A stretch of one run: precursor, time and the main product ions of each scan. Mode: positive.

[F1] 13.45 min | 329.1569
         m/z  abundance %
=========================
    329.1537          100
    327.3994           11
    284.9026           11
    283.1477            9
    281.8895           19
    263.8925           12
    245.8788           11
    235.8970           11
    233.8992           13
    221.8760           11

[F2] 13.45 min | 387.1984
         m/z  abundance %
=========================
    387.1956          100
    385.2554           53
    385.1994            5
    385.0633            5
    365.7839            6
    339.3431            7
    254.8460            5
    248.0285            5
    137.9729            5
    114.0940            5

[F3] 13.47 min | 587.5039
         m/z  abundance %
=========================
    587.5006          100
    585.4839           16
    585.4094           12
    577.4602           12
    576.4378           51
    575.4360           14
    574.4249           40
    523.4514           13
    348.2514           13
    291.2302           16

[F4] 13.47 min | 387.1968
         m/z  abundance %
=========================
    387.1980          100
    385.2567           29
    371.2250            5
    349.2761            5
    341.1946            7
    339.3538            6
    329.0113            5
    283.1482           10
    208.0715            5
    115.8510            6

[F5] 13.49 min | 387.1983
         m/z  abundance %
=========================
    387.1968          100
    385.2568           36
    384.6999            5
    372.3291            5
    341.1881           10
    278.3055            7
    272.1242            7
    196.1909            6
    115.0547            6
    101.0798            7

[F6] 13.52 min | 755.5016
         m/z  abundance %
=========================
    755.5038           19
    355.0705            6
    310.1328           20
    309.1305          100
    225.0440            4

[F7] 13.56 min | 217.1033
         m/z  abundance %
=========================
    217.1044          100
    201.1040            9
    199.1767           10
    192.9603           12
    151.0622            9
    137.9198            9
    135.9264            9
    133.9266           10
    115.9684            7

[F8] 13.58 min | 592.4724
         m/z  abundance %
=========================
    592.4678          100
    590.4708           78
    590.3623           11
    577.4397           25
    576.4406           40
    574.4232           10
    549.4190            7
    310.3154           13
    308.1305            9
    202.1204           22

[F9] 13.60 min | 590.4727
         m/z  abundance %
=========================
    590.4771          100
    588.8858            7
    588.5435           20
    588.5008           15
    588.4341            9
    587.5481           26
    587.5018           26
    577.4519           12
    576.4370           44
    308.1277            8

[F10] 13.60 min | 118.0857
         m/z  abundance %
=========================
    118.1199            6
    118.0841          100
    117.9779           23
    117.9548           10
    116.9718           13
    116.9527            6

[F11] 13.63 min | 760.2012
         m/z  abundance %
=========================
    760.2016           52
    445.1200           26
    372.1006           29
    371.0987          100
    356.0709           27
    355.0688           84
    299.0612           73
    285.0087           25
    225.0419           40
    223.0639           62

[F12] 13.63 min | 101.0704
         m/z  abundance %
=========================
    101.0705          100
     98.0016           11

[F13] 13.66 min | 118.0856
         m/z  abundance %
=========================
    118.0866          100
     76.9321            6

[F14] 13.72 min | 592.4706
         m/z  abundance %
=========================
    592.4727          100
    590.4727           14
    578.4476            5
    577.4446           24
    576.4409           45
    549.4120            3
    548.4055            7
    217.1429            3
    202.1200           11
    188.1071            4

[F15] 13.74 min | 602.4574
         m/z  abundance %
=========================
    602.4557          100
    572.4045            7
    516.3427            7
    474.2978            8
    404.2219            6
    323.1520            7
    322.1394           17
    321.1317           12
    294.1508            6
    293.1391           15

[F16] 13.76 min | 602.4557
         m/z  abundance %
=========================
    602.4580          100
    587.4369            5
    544.3707            5
    516.3506            6
    503.3412            4
    474.2970            5
    322.1433           13
    321.1335           13
    293.1432            6
    292.1323            6

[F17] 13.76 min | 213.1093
         m/z  abundance %
=========================
    213.1094          100
    140.0175            5
    132.0667           10
    130.0832           19
    130.0668           11
    104.0316           11

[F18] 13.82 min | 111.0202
         m/z  abundance %
=========================
    109.0175            8
    108.0324            9
    107.0119           17
    106.0144           51
    100.0110            9
     98.0090           17
     97.0090          100
     89.0022            8
     88.0069           31
     84.9457            4

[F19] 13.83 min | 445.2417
         m/z  abundance %
=========================
    445.2398          100
    443.3335           14
    443.2976           10
    429.2704            6
    429.1040            6
    412.7404            6
    399.2181            6
    389.2512            6
    149.1341            6
    123.0756            6

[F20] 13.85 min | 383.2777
         m/z  abundance %
=========================
    383.2747          100
    379.8176            7
    356.3004           10
    348.1286            7
    339.2470            8
    338.3507            7
    335.1853            7
    243.9251            7
    231.2093            7
    137.0555            8

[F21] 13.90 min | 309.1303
         m/z  abundance %
=========================
    309.1322          100
    307.2238            6
    307.1861            7
    307.0413            5
    270.2773            5
    269.2908            8
    247.1182            7
    178.0968            8
    150.0647            5
    122.0628            8

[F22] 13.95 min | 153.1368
         m/z  abundance %
=========================
    153.1376          100
    136.0773            6
    124.0831           16
    111.0686            5

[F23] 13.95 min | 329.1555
         m/z  abundance %
=========================
    329.1532          100
    286.9071           10
    285.9102            9
    281.9073           18
    263.8835           11
    251.9011           10
    240.8697            9
    230.8926            9
    125.0960           11
     90.9744            9

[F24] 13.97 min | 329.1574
         m/z  abundance %
=========================
    329.1570          100
    327.3719           11
    327.1061            7
    283.1488           12
    263.9043           18
    252.1322            6
    230.8944           11
    190.8577            6
    183.1121           11
    182.8463            8

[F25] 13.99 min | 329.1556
         m/z  abundance %
=========================
    329.1548          100
    299.2551            9
    283.1506           19
    281.8976           19
    264.0206            7
    263.8910            7
    235.8929            8
    197.0513            7
    151.1091            7
    109.1025            8

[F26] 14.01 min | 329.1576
         m/z  abundance %
=========================
    329.1566          100
    308.1975            9
    304.9109            7
    301.6908            7
    296.7377            8
    287.3121            6
    283.1601           15
    263.8874           12
    247.1463            7
    116.9696            7

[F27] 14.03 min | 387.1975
         m/z  abundance %
=========================
    387.1996          100
    385.2808           32
    385.1902            7
    349.2796            5
    341.1947           21
    321.2649            4
    223.0625            3
    216.8880            7
    110.0364            7
     99.0435            6

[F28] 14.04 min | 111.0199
         m/z  abundance %
=========================
    107.0140           39
    106.0151           56
    100.0133           20
     98.0003           15
     97.0081           49
     88.0036          100

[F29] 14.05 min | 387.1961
         m/z  abundance %
=========================
    387.1986          100
    385.2960            6
    385.2551           48
    341.1924           10
    284.1528            6
    215.0144            7
    182.8910            6
    161.0026            6
    149.0202            7
     85.1007            7

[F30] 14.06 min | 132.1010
         m/z  abundance %
=========================
    132.1039          100
    122.9688           10
    121.9659           18
    120.0253           10
    116.9662           10
    114.9857           11
    110.0151           14
     98.0105           16
     97.0120           14
     86.0949           51

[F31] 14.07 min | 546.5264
         m/z  abundance %
=========================
    546.5242           14
    281.2657           14
    280.2623          100

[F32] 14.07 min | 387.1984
         m/z  abundance %
=========================
    387.1969          100
    385.2945           24
    385.2552           56
    385.2129           10
    385.1604           13
    385.0695            9
    237.2233            7
    233.2854           11
    172.1705            8
    135.0051            8

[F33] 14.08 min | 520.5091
         m/z  abundance %
=========================
    520.5052           16
    518.4514            7
    517.3380            6
    281.2664           22
    280.2639          100

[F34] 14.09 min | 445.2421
         m/z  abundance %
=========================
    445.2419          100
    443.3551           11
    443.3163            6
    443.2717            7
    427.4508            4
    400.2414            8
    399.2300           13
    399.1846            6
    348.3007            4
    216.9249            5

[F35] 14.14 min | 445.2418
         m/z  abundance %
=========================
    445.2381          100
    443.3376           11
    443.2916           14
    443.2274            6
    406.2545            8
    399.2317           11
    288.2672            5
    189.0885            6
    141.0917            7
     97.0304            6

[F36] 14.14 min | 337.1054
         m/z  abundance %
=========================
    337.1030          100
    335.2242           12
    335.1965           17
    317.2971           11
    311.8499           11
    220.0955           22
    217.1206            8
    178.1882           16
    137.0564            6
    119.0843            7

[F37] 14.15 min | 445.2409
         m/z  abundance %
=========================
    445.2402          100
    443.3292           23
    400.2346            6
    399.2272            8
    296.2040            5
    271.1092            6
    196.1177            6
    187.0447            6
    183.0630            5
    182.1194            7

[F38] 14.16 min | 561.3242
         m/z  abundance %
=========================
    561.3276          100
    559.5198           99
    559.3843           65
    559.2823            6
    558.5123            5
    548.4220            6
    515.3287            8
    457.2797            5

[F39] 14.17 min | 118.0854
         m/z  abundance %
=========================
    118.0860          100
    114.9542            5

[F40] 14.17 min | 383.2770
         m/z  abundance %
=========================
    383.2740          100
    381.1667           10
    341.1915            9
    337.2280           10
    330.1725            7
    327.0914            8
    248.1133            7
    237.1010            9
    169.9873           15
     87.0479           14

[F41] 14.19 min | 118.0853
         m/z  abundance %
=========================
    118.0848          100
    112.9538            5

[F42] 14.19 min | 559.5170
         m/z  abundance %
=========================
    559.5188          100
    556.5028            1
    556.3742            1
    547.4446            1
    537.5138            1
    515.3154            1
    506.4279            1
    343.6843            1
     97.1061            2
     87.0429            2

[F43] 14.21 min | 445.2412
         m/z  abundance %
=========================
    445.2375          100
    443.3317            7
    442.3316            8
    400.2537            5
    399.2259            5
    205.1535            5
    190.9496            4
    178.0829            4
    136.1077            5
    135.1222            7

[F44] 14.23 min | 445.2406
         m/z  abundance %
=========================
    445.2376          100
    443.3270           23
    417.3658            6
    399.2434           13
    399.1810            7
    381.3129            7
    282.2791            7
    165.0895            6
    148.9989            6
     97.1011            6

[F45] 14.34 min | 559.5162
         m/z  abundance %
=========================
    559.5204          100
    557.8942            2
    540.4851            3
    527.6423            3
    516.3155            4
    506.9776            2
    399.0360            2
    371.2475            2
    127.9029            3
     87.0455            3

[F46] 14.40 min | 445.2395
         m/z  abundance %
=========================
    445.2399          100
    443.3344            8
    443.2566           10
    442.3688           11
    390.7073            6
    355.1815            5
    353.6812            6
    227.0288            5
    223.0602            5
    189.0272            5

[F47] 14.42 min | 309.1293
         m/z  abundance %
=========================
    309.1299          100
    307.2210            9
    307.1942           10
    307.1325            4
    306.9909            9
    288.9597            5
    269.9977            9
    265.1599            4
    175.1419            5
    140.9100            5

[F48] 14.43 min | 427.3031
         m/z  abundance %
=========================
    427.3002          100
    425.1987           10
    385.2234            7
    279.1374            7
    192.1491            7
    165.0919           12
    157.0003            9
    149.1025           11
    109.0209            7
     90.9762            7

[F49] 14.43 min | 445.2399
         m/z  abundance %
=========================
    445.2407          100
    443.3074           19
    442.3655            8
    399.2331           13
    375.9857            7
    341.1935            8
    328.1463            7
    271.2476            7
    225.0426            6
    209.0138            6

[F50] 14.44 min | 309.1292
         m/z  abundance %
=========================
    309.1336          100
    307.1858           11
    307.0898            6
    270.2836            7
    268.2963            6
    235.1445            8
    151.9447            9

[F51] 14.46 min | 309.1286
         m/z  abundance %
=========================
    309.1276          100
    307.2639            3
    307.1873            8
    307.1413            3
    292.2409            4
    284.1226            4
    276.2259            3
    266.2808            2
    209.1288            5
    135.0005            3

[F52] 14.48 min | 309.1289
         m/z  abundance %
=========================
    309.1279          100
    307.2051            6
    267.1559            8
    267.0952            5
    250.2523            7
    242.9039            6
    192.1421            5
    190.9035            6
    158.9621            5
     80.9470            9

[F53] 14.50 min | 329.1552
         m/z  abundance %
=========================
    329.1587          100
    284.8118           10
    281.9098           11
    271.2506           12
    269.1791           10
    263.8849           19
    235.8939           12
    179.0824            9
    158.9593           17
     90.9782           25

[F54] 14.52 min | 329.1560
         m/z  abundance %
=========================
    329.1519          100
    286.9003            9
    283.1540           10
    263.8984           12
    245.8830           11
    243.1391           11
    217.8854           11
    162.8885            9
    158.9660           16
     90.9751           20

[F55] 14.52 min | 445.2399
         m/z  abundance %
=========================
    445.2389          100
    443.3358           20
    443.3015           12
    443.2015           13
    399.2158           11
    364.1491            8
    306.8944            7
    217.1579            8
    206.9874            8
     80.9481           13

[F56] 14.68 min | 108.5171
         m/z  abundance %
=========================
    106.0164           22
    100.0131           35
     98.0159          100
     97.8718           12
     97.0082           48
     88.0030           26
     79.0031           17
     76.9331           16

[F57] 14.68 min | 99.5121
         m/z  abundance %
=========================
     98.0051           10
     97.0096          100
     89.0414            4
     88.0039           19
     78.9993            7

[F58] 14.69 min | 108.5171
         m/z  abundance %
=========================
    106.0148           31
    105.0190            8
     99.0075            8
     98.0138          100
     97.9457            9
     97.0105           24
     96.0090           21
     89.9995            8
     88.0045           24
     87.0051           10

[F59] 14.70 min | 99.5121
         m/z  abundance %
=========================
     98.0061           20
     97.0093          100
     96.0134            5
     89.0017            8
     88.0049           35
     87.0019            4

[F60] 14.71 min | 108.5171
         m/z  abundance %
=========================
    106.0140           22
    105.0126            8
    100.0185            8
     99.0048            9
     98.0128          100
     97.0088           22
     96.0106           37
     88.0065            9
     87.0050           44
     86.0067           24

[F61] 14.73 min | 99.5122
         m/z  abundance %
=========================
     98.0058           21
     97.0091          100
     96.0095           56
     92.9495            5
     90.9477            6
     89.0034            9
     88.0244           10
     88.0034           36
     87.0046            8

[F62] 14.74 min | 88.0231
         m/z  abundance %
=========================
     86.0085          100

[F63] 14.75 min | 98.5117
         m/z  abundance %
=========================
     97.0086           82
     96.0094          100
     95.9878            9
     88.9514            7
     88.0050           25
     87.0041           94
     86.9854           13
     81.9719           16
     79.0164            8
     77.9986            7

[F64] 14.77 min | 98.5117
         m/z  abundance %
=========================
     97.0109           28
     96.9735            7
     96.0088          100
     89.0108            5
     88.0035            9
     87.0035           76
     86.9556            8
     86.0071           11
     81.0156            6
     77.9987           13

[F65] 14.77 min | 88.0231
         m/z  abundance %
=========================
     77.5012           50
     76.5167          100

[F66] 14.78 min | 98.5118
         m/z  abundance %
=========================
     97.0107            9
     96.0077           81
     95.0103            4
     89.9349            6
     88.0211           12
     87.0965            6
     87.0046          100
     86.9211            5
     86.0048           10
     77.9997            7

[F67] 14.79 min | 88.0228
         m/z  abundance %
=========================
     86.0074          100
     76.5158           37

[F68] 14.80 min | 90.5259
         m/z  abundance %
=========================
     88.0220           37
     88.0038           16
     87.0041          100
     78.9996            5
     78.0782            5

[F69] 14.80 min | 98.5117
         m/z  abundance %
=========================
     97.0102           18
     96.0091          100
     95.0087            6
     90.9509            9
     88.9555            4
     87.0035           73
     86.0078           13

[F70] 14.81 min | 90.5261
         m/z  abundance %
=========================
     88.0234           23
     88.0061           10
     87.0040          100
     79.0173           11

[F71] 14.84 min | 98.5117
         m/z  abundance %
=========================
     97.0086            6
     96.0088           86
     87.0045          100
     86.0058            4
     77.9985            9

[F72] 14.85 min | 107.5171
         m/z  abundance %
=========================
    105.0157           33
     98.0135           23
     97.9519           12
     96.0055           16
     95.0104           77
     94.0142           14
     93.0199           18
     88.9522           12
     87.0036           32
     86.0056          100

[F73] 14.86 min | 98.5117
         m/z  abundance %
=========================
     96.0091          100
     95.0101            6
     90.9476            5
     87.0043           92
     86.0056            7

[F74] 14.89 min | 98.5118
         m/z  abundance %
=========================
     96.0091           90
     95.0106            8
     90.9463            5
     87.0040          100
     86.0070            7
     77.9983            4

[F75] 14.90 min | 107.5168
         m/z  abundance %
=========================
    106.0117            8
    105.0129            7
    104.0135           14
     98.0119            7
     96.0062           12
     95.0107           29
     88.9537            7
     87.0018           10
     86.0068          100
     76.9693            7

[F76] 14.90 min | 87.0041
         m/z  abundance %
=========================
     87.0033          100
     84.0137           12
     76.9970            8

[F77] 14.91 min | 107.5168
         m/z  abundance %
=========================
    104.0179           25
     99.0100           13
     98.0168           16
     96.0061           14
     95.0113           75
     93.0192           14
     93.0070           12
     87.0023           18
     86.0063          100
     85.9895           14

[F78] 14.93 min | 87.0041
         m/z  abundance %
=========================
     87.0037          100
     77.0032           42

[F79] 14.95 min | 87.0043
         m/z  abundance %
=========================
     87.0045          100
     78.0842            2
     77.9965            5

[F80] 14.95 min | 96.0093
         m/z  abundance %
=========================
     96.0084           45
     90.9468           18
     87.0045          100
     81.9375            8
     77.9986            6

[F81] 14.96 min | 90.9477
         m/z  abundance %
=========================
     90.9491            8
     88.9512            9
     88.0226            7
     87.0048          100
     81.9372           13

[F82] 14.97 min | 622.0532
         m/z  abundance %
=========================
    579.1331           14
    555.7819           15
    545.7070           16
    539.9966          100
    535.0222           17
    477.9856           20
    416.0291           15
    413.9987           20
    393.9755           19
    307.9013           16

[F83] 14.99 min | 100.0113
         m/z  abundance %
=========================
     97.0089            8
     96.0086           59
     90.9482           22
     88.0046           12
     87.0045          100
     77.9978            7

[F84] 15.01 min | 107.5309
         m/z  abundance %
=========================
    105.0162            6
     99.9483           35
     96.0095           63
     95.0126            9
     90.9478           11
     88.9541            5
     87.0037          100
     86.0072            9
     81.9380            5

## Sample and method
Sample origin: Mus musculus
MS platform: maXis
Study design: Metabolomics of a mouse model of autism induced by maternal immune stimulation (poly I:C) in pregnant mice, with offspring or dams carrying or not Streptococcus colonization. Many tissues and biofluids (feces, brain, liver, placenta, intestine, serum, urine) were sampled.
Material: feces
Treatment: saline, Streptococcus
Project: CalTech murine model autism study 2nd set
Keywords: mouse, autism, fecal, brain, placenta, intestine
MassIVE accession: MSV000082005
